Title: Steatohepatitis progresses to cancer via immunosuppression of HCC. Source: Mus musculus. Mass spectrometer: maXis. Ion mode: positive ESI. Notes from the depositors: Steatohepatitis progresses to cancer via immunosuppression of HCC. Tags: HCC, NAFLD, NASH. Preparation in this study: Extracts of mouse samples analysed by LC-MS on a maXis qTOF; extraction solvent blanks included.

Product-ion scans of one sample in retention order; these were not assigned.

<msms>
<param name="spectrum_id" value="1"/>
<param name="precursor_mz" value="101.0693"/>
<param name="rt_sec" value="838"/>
<mass>100.075 101.070</mass>
<ab>11 100</ab>
</msms>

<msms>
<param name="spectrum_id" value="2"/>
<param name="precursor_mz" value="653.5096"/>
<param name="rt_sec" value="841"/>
<mass>175.104 189.125 190.140 194.128 233.150 236.137 247.168 259.201 264.267 275.160 289.174 307.263 346.249 347.269 348.261 429.502 444.022 586.523 650.468 651.500 651.938 653.511</mass>
<ab>1 1 1 1 2 1 4 2 1 2 1 1 7 1 1 1 1 1 1 3 1 100</ab>
</msms>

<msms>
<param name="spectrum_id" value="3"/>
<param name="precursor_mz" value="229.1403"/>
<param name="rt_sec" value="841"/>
<mass>120.961 135.093 158.966 163.967 182.979 189.114 204.988 213.120 229.139</mass>
<ab>8 7 11 19 9 27 14 5 100</ab>
</msms>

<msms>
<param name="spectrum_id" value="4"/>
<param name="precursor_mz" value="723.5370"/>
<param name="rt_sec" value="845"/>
<mass>79.048 97.058 132.105 133.102 175.107 336.977 359.294 361.273 364.256 365.253 412.356 484.282 542.478 542.518 583.507 584.507 585.528 591.494 653.513 655.522 657.543 666.482 685.432 685.480 721.475 721.520 721.611 723.537</mass>
<ab>3 4 2 9 3 2 3 13 3 3 3 7 3 3 10 3 3 3 4 6 6 6 10 3 8 3 5 100</ab>
</msms>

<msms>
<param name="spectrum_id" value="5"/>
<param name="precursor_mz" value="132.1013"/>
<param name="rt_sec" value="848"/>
<mass>86.094 100.014 107.011 109.020 111.019 121.021 121.970 132.101</mass>
<ab>86 6 9 11 7 7 12 100</ab>
</msms>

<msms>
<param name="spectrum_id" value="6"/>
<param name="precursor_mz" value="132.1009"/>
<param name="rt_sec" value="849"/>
<mass>86.095 87.100 118.023 121.965 122.968 132.100</mass>
<ab>55 18 7 20 5 100</ab>
</msms>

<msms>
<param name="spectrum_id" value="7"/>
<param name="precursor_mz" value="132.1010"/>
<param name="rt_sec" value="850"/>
<mass>86.095 90.982 100.011 121.962 132.101</mass>
<ab>18 10 10 16 100</ab>
</msms>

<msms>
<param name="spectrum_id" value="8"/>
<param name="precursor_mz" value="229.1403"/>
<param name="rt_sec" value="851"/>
<mass>127.963 132.062 145.930 149.092 186.987 189.102 229.141</mass>
<ab>10 8 8 8 5 10 100</ab>
</msms>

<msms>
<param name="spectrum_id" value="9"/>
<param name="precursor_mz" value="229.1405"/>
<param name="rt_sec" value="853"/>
<mass>141.110 148.086 149.070 154.058 157.126 163.960 215.093 229.141</mass>
<ab>7 5 7 9 6 5 5 100</ab>
</msms>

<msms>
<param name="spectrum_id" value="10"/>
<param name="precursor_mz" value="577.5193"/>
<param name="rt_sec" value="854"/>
<mass>83.082 85.097 95.089 109.098 135.118 139.096 151.145 233.226 264.262 265.255 277.149 386.384 431.403 436.339 479.423 531.490 531.526 532.501 533.518 573.607 574.419 574.476 574.524 575.269 575.371 575.550 577.521</mass>
<ab>4 4 5 4 3 3 4 3 4 3 5 3 4 3 2 3 4 5 2 2 5 4 16 3 6 3 100</ab>
</msms>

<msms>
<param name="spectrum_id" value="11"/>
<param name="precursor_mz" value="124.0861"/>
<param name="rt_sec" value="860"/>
<mass>123.090 123.937 123.964 124.041 124.087</mass>
<ab>27 3 11 6 100</ab>
</msms>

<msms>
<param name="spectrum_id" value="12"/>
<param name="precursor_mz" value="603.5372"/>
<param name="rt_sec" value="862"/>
<mass>77.014 81.071 83.081 109.104 125.098 125.131 135.117 149.131 153.132 163.145 247.246 264.270 265.262 317.271 321.270 445.406 491.457 557.558 583.509 590.527 600.541 601.399 601.477 601.546 601.612 603.538</mass>
<ab>2 2 5 2 2 3 2 3 2 6 3 5 2 3 2 2 1 2 2 2 4 2 1 7 2 100</ab>
</msms>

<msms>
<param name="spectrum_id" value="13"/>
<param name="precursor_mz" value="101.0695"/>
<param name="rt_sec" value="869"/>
<mass>82.940 101.070</mass>
<ab>5 100</ab>
</msms>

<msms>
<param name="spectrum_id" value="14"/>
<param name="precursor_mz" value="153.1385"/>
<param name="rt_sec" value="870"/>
<mass>111.092 153.138</mass>
<ab>4 100</ab>
</msms>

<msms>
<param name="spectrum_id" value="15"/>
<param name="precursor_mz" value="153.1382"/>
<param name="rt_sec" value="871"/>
<mass>112.074 153.139</mass>
<ab>4 100</ab>
</msms>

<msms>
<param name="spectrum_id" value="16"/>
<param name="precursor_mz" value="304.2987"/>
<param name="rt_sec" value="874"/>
<mass>91.054 113.057 212.239 218.121 243.073 302.210 302.308 304.303</mass>
<ab>10 10 24 6 8 12 16 100</ab>
</msms>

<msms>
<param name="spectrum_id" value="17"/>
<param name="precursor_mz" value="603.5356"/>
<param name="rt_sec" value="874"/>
<mass>81.056 83.083 91.052 93.072 95.083 111.113 120.071 121.100 125.129 137.059 139.115 148.041 156.084 165.161 248.246 265.254 292.264 300.302 557.447 586.593 587.431 600.439 600.561 601.385 601.469 601.549 601.592 603.537</mass>
<ab>3 8 5 6 6 9 4 12 5 4 5 5 5 5 3 22 4 4 4 4 3 5 7 4 6 10 5 100</ab>
</msms>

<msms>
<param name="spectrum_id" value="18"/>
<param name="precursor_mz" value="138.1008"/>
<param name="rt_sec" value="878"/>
<mass>97.069 110.053 116.966 138.102</mass>
<ab>6 4 5 100</ab>
</msms>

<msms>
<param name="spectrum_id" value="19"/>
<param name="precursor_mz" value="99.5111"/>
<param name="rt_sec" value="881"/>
<mass>82.062 83.995 87.003 88.002 96.010 97.008 97.930 98.006</mass>
<ab>7 9 13 100 9 88 10 11</ab>
</msms>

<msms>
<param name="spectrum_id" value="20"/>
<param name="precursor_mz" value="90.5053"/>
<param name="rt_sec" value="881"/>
<mass>74.995 77.995 78.995 84.940 87.002 88.003 89.004</mass>
<ab>5 10 6 3 26 100 4</ab>
</msms>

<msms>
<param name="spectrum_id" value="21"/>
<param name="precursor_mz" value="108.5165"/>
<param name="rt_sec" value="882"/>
<mass>76.999 77.997 82.995 86.001 86.117 87.003 87.091 87.119 94.011 96.009 97.952 98.011 98.949 99.013 103.953 105.014</mass>
<ab>8 13 4 4 3 100 2 5 4 54 3 23 4 8 4 7</ab>
</msms>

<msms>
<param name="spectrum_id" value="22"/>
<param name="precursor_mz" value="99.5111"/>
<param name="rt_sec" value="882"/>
<mass>74.935 77.997 82.994 83.994 87.003 88.002 89.002 90.947 90.994 96.007 97.008 98.005</mass>
<ab>3 17 6 25 75 90 16 7 7 35 100 54</ab>
</msms>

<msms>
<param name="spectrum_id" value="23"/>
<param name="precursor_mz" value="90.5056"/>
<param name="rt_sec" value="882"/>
<mass>74.936 77.997 78.997 79.016 83.995 87.002 87.037 88.003 89.001</mass>
<ab>3 16 11 9 3 100 3 60 6</ab>
</msms>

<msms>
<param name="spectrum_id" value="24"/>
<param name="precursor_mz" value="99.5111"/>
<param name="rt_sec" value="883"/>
<mass>75.009 78.996 82.993 87.002 88.003 88.068 89.002 89.998 90.010 91.941 93.000 96.008 97.008 98.007</mass>
<ab>4 8 6 40 53 5 20 3 4 4 8 29 100 17</ab>
</msms>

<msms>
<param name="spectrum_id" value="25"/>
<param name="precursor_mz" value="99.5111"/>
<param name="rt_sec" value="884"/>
<mass>77.997 79.003 79.995 83.995 87.003 88.003 88.026 89.001 92.944 95.013 96.008 97.008 98.006</mass>
<ab>6 10 6 12 60 46 9 26 6 7 54 100 15</ab>
</msms>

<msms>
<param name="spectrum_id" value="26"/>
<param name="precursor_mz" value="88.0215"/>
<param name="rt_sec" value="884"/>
<mass>77.997</mass>
<ab>100</ab>
</msms>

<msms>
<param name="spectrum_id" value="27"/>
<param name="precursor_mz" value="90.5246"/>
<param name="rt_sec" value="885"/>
<mass>77.992 78.998 79.017 82.016 87.002 88.003 88.021 89.004</mass>
<ab>2 4 6 4 100 42 17 3</ab>
</msms>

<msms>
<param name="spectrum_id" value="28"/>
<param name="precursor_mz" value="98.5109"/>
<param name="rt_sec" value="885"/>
<mass>75.009 79.019 87.001 88.003 88.022 90.003 90.947 92.946 95.010 96.005 97.010</mass>
<ab>11 10 46 14 12 15 7 8 7 21 100</ab>
</msms>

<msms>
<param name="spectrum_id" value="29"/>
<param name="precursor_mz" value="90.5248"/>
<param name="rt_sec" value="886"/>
<mass>77.997 79.016 82.996 87.002 88.002 88.022 89.004</mass>
<ab>15 3 3 100 30 14 5</ab>
</msms>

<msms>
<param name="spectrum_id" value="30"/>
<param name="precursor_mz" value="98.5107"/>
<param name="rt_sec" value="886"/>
<mass>77.996 78.997 82.984 86.003 87.004 88.003 95.010 96.008 97.009</mass>
<ab>14 7 9 7 100 18 18 39 54</ab>
</msms>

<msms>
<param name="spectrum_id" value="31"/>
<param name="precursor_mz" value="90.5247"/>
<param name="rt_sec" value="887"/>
<mass>77.998 78.998 82.995 87.003 87.074 87.122 88.003 88.022 89.003</mass>
<ab>10 8 3 100 4 3 20 19 4</ab>
</msms>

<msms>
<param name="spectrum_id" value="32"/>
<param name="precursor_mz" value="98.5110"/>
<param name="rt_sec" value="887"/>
<mass>74.952 77.998 82.991 87.002 88.004 88.022 90.943 94.942 96.007 97.010</mass>
<ab>7 7 10 100 16 18 20 5 16 38</ab>
</msms>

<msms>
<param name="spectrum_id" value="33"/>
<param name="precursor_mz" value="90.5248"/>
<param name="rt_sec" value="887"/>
<mass>77.996 78.997 79.015 80.021 82.994 87.002 87.113 87.939 88.004 88.023</mass>
<ab>8 5 16 3 4 100 2 3 3 13</ab>
</msms>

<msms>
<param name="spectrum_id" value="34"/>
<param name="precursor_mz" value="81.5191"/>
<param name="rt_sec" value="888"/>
<mass>76.386 76.513 77.443 79.016 79.517 80.016 81.522</mass>
<ab>7 54 5 100 6 5 8</ab>
</msms>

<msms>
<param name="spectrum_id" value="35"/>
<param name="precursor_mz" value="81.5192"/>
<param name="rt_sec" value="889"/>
<mass>76.514 77.998 79.016 79.514</mass>
<ab>46 6 100 9</ab>
</msms>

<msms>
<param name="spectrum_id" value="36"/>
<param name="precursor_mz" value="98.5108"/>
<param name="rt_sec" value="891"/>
<mass>77.997 78.997 79.013 87.003 88.001 90.946 95.008 95.029 96.007 96.098 97.007</mass>
<ab>45 8 9 100 6 4 8 9 84 3 22</ab>
</msms>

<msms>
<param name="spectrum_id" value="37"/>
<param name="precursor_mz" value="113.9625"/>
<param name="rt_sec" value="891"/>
<mass>90.015 90.946 91.948 100.942 102.006 102.941 103.008 104.006 108.958 110.014 113.962</mass>
<ab>2 30 2 6 2 1 1 1 2 1 100</ab>
</msms>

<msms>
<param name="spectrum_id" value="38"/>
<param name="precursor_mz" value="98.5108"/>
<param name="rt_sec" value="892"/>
<mass>77.995 82.872 86.004 87.003 90.007 90.947 95.012 96.009 96.121 97.009</mass>
<ab>12 4 20 100 5 11 6 80 5 23</ab>
</msms>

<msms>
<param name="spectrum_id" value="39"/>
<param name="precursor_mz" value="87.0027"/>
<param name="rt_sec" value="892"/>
<mass>75.006 84.014</mass>
<ab>29 100</ab>
</msms>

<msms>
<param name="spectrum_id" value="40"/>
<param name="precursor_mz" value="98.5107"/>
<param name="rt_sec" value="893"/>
<mass>76.994 77.997 82.996 86.002 86.968 87.002 87.097 88.004 90.011 90.947 92.878 95.010 95.029 96.008 97.007</mass>
<ab>3 28 3 6 3 100 3 10 2 3 5 13 8 82 28</ab>
</msms>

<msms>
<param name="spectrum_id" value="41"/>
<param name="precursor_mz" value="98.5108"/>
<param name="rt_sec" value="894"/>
<mass>77.997 86.006 87.002 88.003 90.008 90.947 92.944 95.955 96.008 97.009</mass>
<ab>6 8 100 4 3 7 1 2 53 2</ab>
</msms>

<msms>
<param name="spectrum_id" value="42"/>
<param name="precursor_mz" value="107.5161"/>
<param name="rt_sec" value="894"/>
<mass>75.008 79.019 84.013 86.005 88.006 93.019 95.011 96.023 96.855 97.015 97.951 98.985 101.968 102.025 105.029</mass>
<ab>24 10 36 44 12 100 39 29 17 13 8 15 12 12 9</ab>
</msms>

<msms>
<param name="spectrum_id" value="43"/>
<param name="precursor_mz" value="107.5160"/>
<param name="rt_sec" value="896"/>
<mass>75.009 76.999 82.978 84.014 84.090 84.917 85.048 85.896 86.003 86.975 87.006 87.022 93.019 95.009 97.946 100.992 105.029</mass>
<ab>18 23 41 65 21 27 13 24 24 17 23 29 100 21 17 15 55</ab>
</msms>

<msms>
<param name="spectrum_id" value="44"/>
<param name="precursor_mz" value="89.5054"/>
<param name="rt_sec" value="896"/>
<mass>76.999 77.997 82.994 86.005 87.002 88.005</mass>
<ab>2 13 1 10 100 2</ab>
</msms>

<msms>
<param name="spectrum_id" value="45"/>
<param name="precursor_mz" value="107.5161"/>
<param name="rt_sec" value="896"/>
<mass>76.999 84.015 86.005 87.002 90.029 90.950 92.017 93.019 95.005 96.023</mass>
<ab>15 55 100 26 17 11 15 62 15 17</ab>
</msms>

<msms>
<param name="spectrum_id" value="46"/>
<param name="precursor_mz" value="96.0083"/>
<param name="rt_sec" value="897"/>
<mass>77.997 81.937 82.993 86.005 86.975 87.003 89.940 90.945 93.036 94.060 96.008</mass>
<ab>8 1 2 10 1 100 1 10 2 4 23</ab>
</msms>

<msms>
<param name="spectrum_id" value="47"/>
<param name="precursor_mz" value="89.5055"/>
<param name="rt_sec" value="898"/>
<mass>77.000 77.997 78.995 82.014 82.996 86.004 87.003 88.004</mass>
<ab>4 7 3 1 7 10 100 4</ab>
</msms>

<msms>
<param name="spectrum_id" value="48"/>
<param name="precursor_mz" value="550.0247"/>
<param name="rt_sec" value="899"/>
<mass>74.931 113.962 115.959 133.970 134.984 151.980 164.994 166.942 185.941 227.873 245.938 247.933 264.939 319.941 320.916 321.930 336.164 339.932 433.947 470.990 525.997 526.506 526.994 527.497 527.997 528.496 528.980 537.001</mass>
<ab>8 6 43 9 7 5 6 4 5 5 6 20 6 6 7 9 5 8 8 5 11 20 100 43 9 8 5 6</ab>
</msms>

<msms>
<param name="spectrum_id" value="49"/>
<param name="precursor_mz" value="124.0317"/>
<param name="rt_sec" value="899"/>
<mass>78.032 80.047 81.936 83.059 84.053 84.959 89.939 90.946 96.997 98.019 99.947 100.942 101.950 102.967 103.949 105.054 105.068 108.956 109.943 113.963 114.989 115.943 115.966 116.970 117.959 119.956 121.063 121.956</mass>
<ab>10 4 5 3 4 24 2 35 2 3 100 5 3 4 2 3 3 4 25 37 2 9 3 8 13 2 3 2</ab>
</msms>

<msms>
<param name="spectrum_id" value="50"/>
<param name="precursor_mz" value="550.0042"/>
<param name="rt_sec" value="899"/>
<mass>115.959 131.083 133.969 165.946 257.851 265.901 433.935 439.998 454.928 490.549 510.106 517.991 525.994 526.502 526.996 527.498 528.004 536.991 537.509 538.003 538.379 538.502 539.001 539.103 539.450 539.499 540.515 547.018</mass>
<ab>10 4 7 3 3 4 4 3 3 4 4 4 13 25 100 24 9 3 14 4 3 64 21 3 3 7 3 4</ab>
</msms>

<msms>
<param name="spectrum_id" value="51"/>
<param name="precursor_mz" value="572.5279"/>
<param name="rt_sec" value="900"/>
<mass>82.979 188.003 267.155 277.211 280.913 350.937 379.793 382.680 396.971 404.488 405.452 426.114 444.353 444.459 448.405 465.925 506.293 522.824 524.273 524.659 526.502 527.009 528.146 531.513 539.508 549.420 552.782 570.143</mass>
<ab>12 19 10 11 15 10 11 13 14 11 19 11 11 11 11 13 10 13 11 15 100 70 14 10 24 19 11 14</ab>
</msms>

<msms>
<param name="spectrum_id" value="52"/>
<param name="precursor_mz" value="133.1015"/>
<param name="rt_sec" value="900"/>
<mass>74.934 76.935 78.996 82.954 86.095 88.012 90.016 90.902 90.946 92.942 93.018 97.009 98.018 98.968 100.941 105.931 107.949 108.958 111.981 112.027 113.962 114.965 115.964 118.972 121.022 121.033 122.017 127.000</mass>
<ab>12 4 3 3 100 4 3 8 34 3 4 8 3 5 8 3 3 8 3 7 43 3 7 3 3 4 3 3</ab>
</msms>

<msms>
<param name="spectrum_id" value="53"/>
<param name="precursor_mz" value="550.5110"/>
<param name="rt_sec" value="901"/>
<mass>115.960 133.971 321.927 332.373 388.358 438.331 453.947 482.077 497.045 508.987 521.832 523.965 526.001 526.505 526.995 527.499 527.984 529.003 529.522 529.993 536.999 537.995 538.501 539.005 539.491 539.623 540.509 545.950</mass>
<ab>33 10 7 5 6 6 7 8 6 7 6 5 13 7 100 41 8 10 5 7 12 9 74 18 13 8 9 6</ab>
</msms>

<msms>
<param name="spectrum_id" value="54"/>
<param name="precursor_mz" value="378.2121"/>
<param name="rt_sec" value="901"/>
<mass>105.066 127.991 129.925 132.964 146.996 153.998 156.966 165.010 166.003 179.018 199.005 204.892 215.061 279.827 312.860 315.183 325.219 326.252 331.407 335.168 335.976 336.182 337.191 339.171 341.169 353.203 355.195 356.202</mass>
<ab>6 10 9 8 14 6 8 7 9 6 7 10 6 6 9 6 7 8 6 39 6 7 48 6 7 7 100 33</ab>
</msms>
